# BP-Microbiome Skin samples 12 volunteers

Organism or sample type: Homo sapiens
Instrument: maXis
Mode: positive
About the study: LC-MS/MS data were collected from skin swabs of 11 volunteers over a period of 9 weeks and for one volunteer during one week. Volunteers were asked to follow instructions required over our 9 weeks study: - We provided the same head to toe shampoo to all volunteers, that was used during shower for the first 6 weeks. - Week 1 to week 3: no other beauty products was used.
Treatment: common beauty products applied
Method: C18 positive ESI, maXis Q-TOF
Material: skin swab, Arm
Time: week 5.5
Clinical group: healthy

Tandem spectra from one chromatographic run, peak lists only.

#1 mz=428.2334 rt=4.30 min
m/z (Th)	relative abundance
188.834	0.86
188.913	0.75
211.127	0.83
212.101	0.73
219.160	0.90
221.118	1.00
225.109	0.86
227.133	0.71
232.073	0.78
252.090	0.75
258.081	0.81
274.968	0.89
289.038	0.71
329.222	0.98
335.127	0.75
350.203	0.87
374.194	0.75
393.266	0.78
395.291	0.73
404.230	0.86
409.221	0.76
426.283	0.71

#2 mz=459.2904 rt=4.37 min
m/z (Th)	relative abundance
155.107	0.33
178.081	0.35
179.106	0.47
181.051	0.36
184.073	0.34
197.090	0.43
208.105	0.33
209.115	0.34
217.104	0.35
220.967	0.48
229.123	0.33
241.141	1.00
242.144	0.36
245.159	0.45
265.161	0.35
284.131	0.36
341.148	0.36
385.175	0.40
418.205	0.34
425.264	0.36
439.183	0.36
443.288	0.34

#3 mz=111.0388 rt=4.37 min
m/z (Th)	relative abundance
74.976	0.53
81.520	0.55
90.528	0.47
98.511	1.00
107.521	0.61

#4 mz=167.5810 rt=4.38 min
m/z (Th)	relative abundance
90.920	0.05
116.027	0.58
132.076	0.53
133.085	0.56
150.080	0.26
151.098	1.00

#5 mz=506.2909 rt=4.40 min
m/z (Th)	relative abundance
95.049	0.48
158.092	0.52
162.066	0.53
186.123	0.43
227.128	0.50
228.135	0.53
243.137	0.43
245.138	1.00
252.137	0.40
287.158	0.42
291.154	0.46
309.067	0.61
321.238	0.44
343.237	0.41
371.108	0.46
412.097	0.42
471.248	0.67
490.268	0.56
490.347	0.41
497.315	0.55
503.116	0.45
504.312	0.46

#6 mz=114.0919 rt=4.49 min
m/z (Th)	relative abundance
113.983	0.25
114.091	1.00
114.110	0.21
114.144	0.07

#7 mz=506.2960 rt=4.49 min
m/z (Th)	relative abundance
119.090	0.25
123.115	0.22
137.054	0.30
137.136	0.34
147.979	0.22
158.931	0.29
175.025	0.29
178.870	0.31
227.126	0.25
235.935	0.27
241.141	0.30
246.141	0.28
261.098	0.25
291.167	0.27
301.152	0.22
359.064	0.25
451.267	0.27
454.249	0.22
471.253	1.00
473.269	0.27
489.269	0.22
504.222	0.25

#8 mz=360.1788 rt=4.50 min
m/z (Th)	relative abundance
106.038	0.56
120.057	0.38
135.021	0.35
135.076	0.39
135.111	0.30
151.107	0.52
155.033	0.37
163.077	1.00
163.100	0.72
164.079	0.36
194.975	0.22
196.873	0.63
216.162	0.28
235.090	0.31
283.267	0.39
289.193	0.34
297.086	0.40
318.078	0.49
327.219	0.40
341.177	0.33
354.109	0.22
358.205	0.38

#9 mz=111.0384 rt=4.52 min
m/z (Th)	relative abundance
74.980	0.63
86.999	0.64
93.088	0.50
95.903	0.36
96.007	0.53
99.012	1.00
100.029	0.58

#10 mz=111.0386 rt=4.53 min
m/z (Th)	relative abundance
79.021	0.72
83.040	0.36
85.060	0.20
87.002	0.76
88.022	1.00
96.008	0.97
99.012	0.72
111.038	0.68

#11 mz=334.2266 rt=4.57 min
m/z (Th)	relative abundance
97.059	0.20
137.057	0.50
149.059	1.00
157.079	0.45
171.102	0.29
175.097	0.68
212.136	0.38
221.228	0.41
227.130	0.47
263.196	0.41
289.153	0.42
291.962	0.27
299.190	0.46
301.070	0.21
319.285	0.38
332.248	0.14

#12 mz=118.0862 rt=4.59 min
m/z (Th)	relative abundance
90.090	0.28
118.086	1.00

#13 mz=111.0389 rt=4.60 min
m/z (Th)	relative abundance
74.975	0.72
88.022	0.89
97.028	0.73
99.014	1.00
100.033	0.87
100.059	0.34

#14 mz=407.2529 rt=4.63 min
m/z (Th)	relative abundance
101.060	0.14
111.050	0.17
115.078	0.19
139.049	0.45
141.131	0.19
203.145	0.16
247.071	0.14
251.131	0.21
297.082	0.16
301.129	0.15
325.807	0.16
331.186	0.15
366.176	0.16
389.237	0.28
389.275	0.14
391.120	0.13
397.459	0.13
404.829	0.14
405.195	0.21
405.211	0.12
405.226	0.16
407.253	1.00

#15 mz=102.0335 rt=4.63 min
m/z (Th)	relative abundance
84.957	0.39
99.533	1.00

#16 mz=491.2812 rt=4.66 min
m/z (Th)	relative abundance
109.066	0.13
133.097	0.11
147.076	0.13
165.127	0.14
173.094	0.13
223.136	0.16
250.177	0.16
252.086	0.11
263.041	0.15
293.026	0.09
358.187	0.17
377.230	0.11
389.200	0.10
405.177	0.11
415.226	0.11
428.023	0.11
433.250	0.13
457.216	0.13
469.225	0.09
475.295	0.11
489.322	0.11
491.281	1.00

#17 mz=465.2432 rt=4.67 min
m/z (Th)	relative abundance
111.044	0.28
121.101	0.41
125.135	0.35
133.064	1.00
137.099	0.33
143.103	0.36
145.034	0.30
171.097	0.27
173.129	0.34
184.089	0.46
194.126	0.33
250.058	0.35
251.128	0.36
260.154	0.29
275.188	0.29
297.134	0.39
352.185	0.33
387.003	0.28
426.950	0.41
449.441	0.38
463.220	0.33
465.245	1.00

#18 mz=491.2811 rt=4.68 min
m/z (Th)	relative abundance
158.963	0.16
165.094	0.15
175.096	0.16
191.141	0.22
208.897	0.16
213.133	0.17
237.072	0.22
250.955	0.16
265.955	0.15
342.265	0.22
371.250	0.21
379.167	0.18
392.773	0.17
416.285	0.15
446.147	0.23
453.081	0.18
454.321	0.15
457.930	0.18
467.728	0.17
484.418	0.15
489.238	0.18
491.279	1.00

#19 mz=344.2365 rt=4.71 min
m/z (Th)	relative abundance
95.086	0.30
105.039	0.36
106.034	0.25
108.052	0.38
163.074	0.38
172.016	0.34
173.121	0.39
175.143	0.33
179.106	0.30
183.170	0.32
191.070	0.25
226.222	0.67
227.136	0.42
240.234	1.00
268.164	0.34
282.244	0.24
292.189	0.34
293.216	0.24
307.081	0.45
309.203	0.26
315.132	0.32
329.002	0.46

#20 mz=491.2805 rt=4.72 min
m/z (Th)	relative abundance
110.069	0.09
122.107	0.12
135.000	0.10
155.147	0.10
165.127	0.12
173.113	0.09
183.117	0.11
193.153	0.10
194.074	0.10
231.068	0.11
253.167	0.12
267.169	0.09
270.088	0.11
299.166	0.11
310.277	0.12
329.251	0.11
353.234	0.12
403.207	0.10
437.281	0.10
457.237	0.09
462.694	0.13
491.284	1.00

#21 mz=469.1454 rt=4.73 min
m/z (Th)	relative abundance
147.081	0.15
224.102	0.17
229.182	0.29
230.181	0.17
233.076	0.18
249.169	0.18
254.957	0.18
267.152	0.20
277.144	0.20
280.144	0.20
303.225	0.15
311.213	0.21
314.977	0.21
332.110	0.20
345.018	0.16
381.248	0.16
387.300	0.22
389.153	0.15
437.240	0.20
467.208	0.23
467.269	0.39
469.148	1.00

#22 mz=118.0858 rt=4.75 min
m/z (Th)	relative abundance
111.738	0.05
118.085	1.00

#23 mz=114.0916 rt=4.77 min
m/z (Th)	relative abundance
113.032	0.17
113.071	0.23
113.093	0.15
114.091	1.00
114.119	0.15

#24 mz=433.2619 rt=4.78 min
m/z (Th)	relative abundance
95.084	1.00
109.104	0.87
125.097	0.79
191.108	0.50
217.137	0.87
227.157	0.59
243.165	0.82
245.141	0.85
250.215	0.51
259.148	0.71
261.152	0.91
308.350	0.57
322.879	0.65
365.269	0.57
376.010	0.82
394.986	0.51
397.253	0.59
399.237	0.72
415.299	0.65
431.200	0.71
431.373	0.66
433.259	0.79

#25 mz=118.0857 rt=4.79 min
m/z (Th)	relative abundance
116.971	0.12
118.087	1.00
118.256	0.05

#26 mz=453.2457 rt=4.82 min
m/z (Th)	relative abundance
121.041	1.00
167.103	0.38
185.126	0.49
191.182	0.52
229.012	0.64
246.113	0.44
276.159	0.46
277.148	0.62
287.051	0.65
321.177	0.42
351.186	0.33
383.231	0.42
387.026	0.38
391.199	0.34
395.109	0.59
411.214	0.49
424.678	0.58
433.258	0.34
433.305	0.33
434.281	0.38
451.266	0.38
451.313	0.35

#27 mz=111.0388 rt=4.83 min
m/z (Th)	relative abundance
99.016	0.49
102.034	1.00

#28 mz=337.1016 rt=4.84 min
m/z (Th)	relative abundance
97.065	0.32
110.107	0.33
128.108	0.36
154.059	0.06
163.111	0.27
169.181	0.26
171.136	0.32
172.141	0.27
209.202	0.27
224.156	0.09
257.066	0.19
268.261	0.41
278.888	0.29
299.159	0.16
303.210	0.29
303.251	0.19
317.228	0.12
335.173	0.24
335.211	0.26
337.101	1.00

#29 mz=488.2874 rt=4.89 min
m/z (Th)	relative abundance
89.062	0.50
97.108	0.39
137.134	0.30
164.115	0.45
175.149	0.30
191.150	0.56
227.126	1.00
228.130	0.33
245.135	0.32
279.167	0.47
300.171	0.34
300.915	0.31
334.877	0.30
351.059	0.36
358.225	0.36
403.279	0.34
405.222	0.39
453.246	0.77
454.245	0.68
454.343	0.29
469.321	0.28
470.333	0.32

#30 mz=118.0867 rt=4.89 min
m/z (Th)	relative abundance
116.965	0.13
118.087	1.00
118.239	0.04

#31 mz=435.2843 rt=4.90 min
m/z (Th)	relative abundance
79.993	0.10
121.040	0.20
122.044	0.12
125.095	0.15
139.050	0.20
151.071	0.10
153.089	0.13
157.084	0.10
217.146	0.16
232.091	0.09
237.152	0.10
259.155	0.10
271.115	0.10
299.703	0.11
306.246	0.12
343.229	0.12
361.207	0.10
381.225	0.09
417.274	0.11
433.275	0.10
433.356	0.13
435.282	1.00

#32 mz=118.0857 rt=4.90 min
m/z (Th)	relative abundance
107.653	0.47
118.085	1.00

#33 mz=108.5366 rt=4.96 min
m/z (Th)	relative abundance
87.007	0.20
98.014	0.88
107.023	1.00

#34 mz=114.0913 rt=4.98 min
m/z (Th)	relative abundance
96.079	0.19
114.091	1.00

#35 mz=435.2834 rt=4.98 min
m/z (Th)	relative abundance
109.108	0.12
139.049	0.46
139.073	0.09
140.056	0.10
140.076	0.10
143.063	0.11
149.093	0.13
174.085	0.11
191.108	0.11
243.230	0.12
251.062	0.10
278.135	0.11
279.137	0.08
280.234	0.10
280.973	0.11
293.145	0.11
297.237	0.08
302.106	0.09
341.240	0.11
417.268	0.22
418.271	0.09
435.282	1.00

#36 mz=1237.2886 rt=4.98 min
m/z (Th)	relative abundance
230.072	0.29
280.264	0.24
281.266	0.18
289.102	0.21
295.102	0.24
298.271	0.24
299.281	0.19
313.145	0.22
316.284	1.00
338.258	0.26
340.825	0.22
343.204	0.27
382.107	0.24
517.106	0.20
536.005	0.22
550.306	0.22
569.208	0.19
630.401	0.18
665.235	0.21
914.130	0.19
1189.262	0.27
1194.382	0.19

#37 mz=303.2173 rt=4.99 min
m/z (Th)	relative abundance
114.062	0.55
135.014	0.35
137.134	0.30
155.143	1.00
282.164	0.43
285.273	0.52
286.280	0.43
303.221	0.94

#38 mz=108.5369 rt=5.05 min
m/z (Th)	relative abundance
86.005	0.51
98.510	1.00
98.690	0.10

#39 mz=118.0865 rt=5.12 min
m/z (Th)	relative abundance
100.023	0.20
118.088	1.00

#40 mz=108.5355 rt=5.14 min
m/z (Th)	relative abundance
91.975	0.64
99.018	1.00
99.129	0.68

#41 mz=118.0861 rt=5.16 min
m/z (Th)	relative abundance
97.040	0.04
118.087	1.00

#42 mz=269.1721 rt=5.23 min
m/z (Th)	relative abundance
83.024	0.38
151.120	0.10
151.147	0.35
193.183	0.34
200.017	0.65
207.139	0.18
211.208	0.31
245.941	0.14
251.203	0.31
257.101	0.06
269.175	1.00

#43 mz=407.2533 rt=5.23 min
m/z (Th)	relative abundance
113.062	0.43
117.090	0.43
121.038	0.31
123.113	0.31
125.093	0.31
132.099	0.39
135.005	0.34
139.077	0.32
181.089	0.37
215.184	0.35
237.109	0.29
276.096	0.29
295.180	0.32
301.170	0.30
306.904	0.29
309.703	0.41
329.222	0.30
349.013	0.31
368.955	0.32
389.248	0.54
390.233	0.28
407.256	1.00

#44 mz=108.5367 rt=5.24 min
m/z (Th)	relative abundance
87.005	0.52
88.020	0.27
96.007	0.50
97.512	0.35
98.511	1.00

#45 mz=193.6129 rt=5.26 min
m/z (Th)	relative abundance
95.064	1.00
123.078	0.47
174.977	0.38
174.996	0.15
175.093	0.60
177.106	0.42

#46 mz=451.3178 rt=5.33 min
m/z (Th)	relative abundance
133.076	0.31
134.071	0.23
168.034	0.20
175.051	0.26
223.121	0.24
246.955	0.35
258.959	0.22
268.264	1.00
269.267	0.33
290.029	0.35
298.135	0.28
298.200	0.24
369.253	0.21
379.136	0.21
387.946	0.20
393.210	0.41
409.184	0.27
415.243	0.23
448.290	0.20
449.229	0.19
449.252	0.29
451.314	0.55

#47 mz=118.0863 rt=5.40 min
m/z (Th)	relative abundance
85.567	0.25
118.087	1.00

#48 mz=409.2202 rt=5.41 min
m/z (Th)	relative abundance
85.063	0.48
153.054	0.29
179.112	0.44
197.007	0.39
199.001	0.39
202.932	0.45
215.123	0.55
242.004	0.19
244.105	0.36
262.239	0.43
262.929	0.43
269.161	0.32
289.058	0.37
305.168	0.47
309.175	0.33
319.097	0.35
323.201	0.17
325.151	0.32
349.255	0.24
373.225	0.24
402.162	0.38
409.221	1.00

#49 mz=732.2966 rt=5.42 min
m/z (Th)	relative abundance
133.062	0.29
134.984	0.16
137.061	0.18
172.133	0.16
177.053	1.00
178.057	0.19
277.164	0.17
327.171	0.20
353.107	0.20
353.178	0.24
393.352	0.19
430.841	0.24
448.173	0.18
467.311	0.19
483.298	0.22
521.187	0.27
527.245	0.17
577.342	0.20
581.150	0.20
666.116	0.22
673.974	0.17
729.340	0.17

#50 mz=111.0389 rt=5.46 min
m/z (Th)	relative abundance
79.016	0.44
88.022	1.00
99.014	0.60
100.055	0.52

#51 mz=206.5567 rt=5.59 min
m/z (Th)	relative abundance
95.045	0.31
103.978	0.16
105.033	1.00
106.038	0.32
151.093	0.12
151.144	0.11
160.985	0.19
165.987	0.09
178.999	0.36
182.993	0.33
191.127	0.11
191.158	0.05
195.054	0.44
195.878	0.19
197.017	0.31
204.054	0.42
205.010	0.06

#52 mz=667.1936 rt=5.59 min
m/z (Th)	relative abundance
123.043	0.09
139.108	0.11
163.151	0.12
178.888	0.10
223.127	0.09
239.099	0.10
279.173	0.09
285.150	0.10
345.055	0.11
352.136	0.12
353.080	1.00
353.116	0.15
353.223	0.09
354.081	0.34
355.077	0.11
356.072	0.09
415.237	0.11
523.336	0.10
595.272	0.11
637.528	0.11
664.281	0.11
665.352	0.11

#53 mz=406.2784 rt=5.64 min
m/z (Th)	relative abundance
97.101	0.23
117.040	0.29
125.098	0.29
127.118	0.28
137.092	0.31
143.106	0.22
171.131	0.35
172.105	0.26
189.113	0.25
201.149	0.52
201.217	0.35
202.157	0.36
209.078	0.26
227.128	0.36
245.134	1.00
246.147	0.39
331.310	0.20
364.141	0.23
371.235	0.40
371.266	0.29
372.243	0.23
406.275	0.59

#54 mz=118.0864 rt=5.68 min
m/z (Th)	relative abundance
99.200	0.38
118.086	1.00

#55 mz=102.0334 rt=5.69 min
m/z (Th)	relative abundance
79.015	0.42
85.063	0.37
88.022	0.42
91.026	0.40
97.026	1.00

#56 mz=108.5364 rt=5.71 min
m/z (Th)	relative abundance
86.008	0.67
98.014	0.47
98.513	1.00

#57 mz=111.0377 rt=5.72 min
m/z (Th)	relative abundance
88.022	1.00
96.007	0.58
98.957	0.50
104.931	0.44
108.023	0.90

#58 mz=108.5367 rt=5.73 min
m/z (Th)	relative abundance
87.005	0.74
98.512	1.00
99.133	0.10
99.186	0.21

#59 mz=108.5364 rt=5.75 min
m/z (Th)	relative abundance
87.003	0.52
97.512	0.54
98.511	1.00
98.603	0.07

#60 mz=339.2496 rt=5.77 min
m/z (Th)	relative abundance
107.078	0.57
184.073	0.69
203.125	0.35
209.938	0.52
219.139	0.68
235.129	1.00
237.865	0.59
249.153	0.68
249.229	0.53
262.274	0.55
292.213	0.77
295.167	0.56
300.670	0.79
334.891	0.68
337.095	0.79

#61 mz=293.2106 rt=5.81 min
m/z (Th)	relative abundance
107.078	0.45
125.066	0.45
132.829	0.65
141.089	0.47
149.098	0.52
149.183	0.19
151.106	0.36
160.083	0.41
179.141	0.21
194.983	0.40
221.127	0.50
230.078	0.20
235.870	0.39
250.932	0.30
257.209	0.05
275.212	0.42
277.194	0.23
293.212	1.00

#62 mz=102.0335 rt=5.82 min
m/z (Th)	relative abundance
79.018	0.36
88.020	0.41
91.030	0.38
97.028	1.00

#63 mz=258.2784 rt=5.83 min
m/z (Th)	relative abundance
103.076	0.11
129.091	0.13
140.073	0.07
168.194	0.04
203.170	0.11
222.996	0.11
225.142	0.11
240.275	0.10
241.281	0.07
242.041	0.13
258.282	1.00
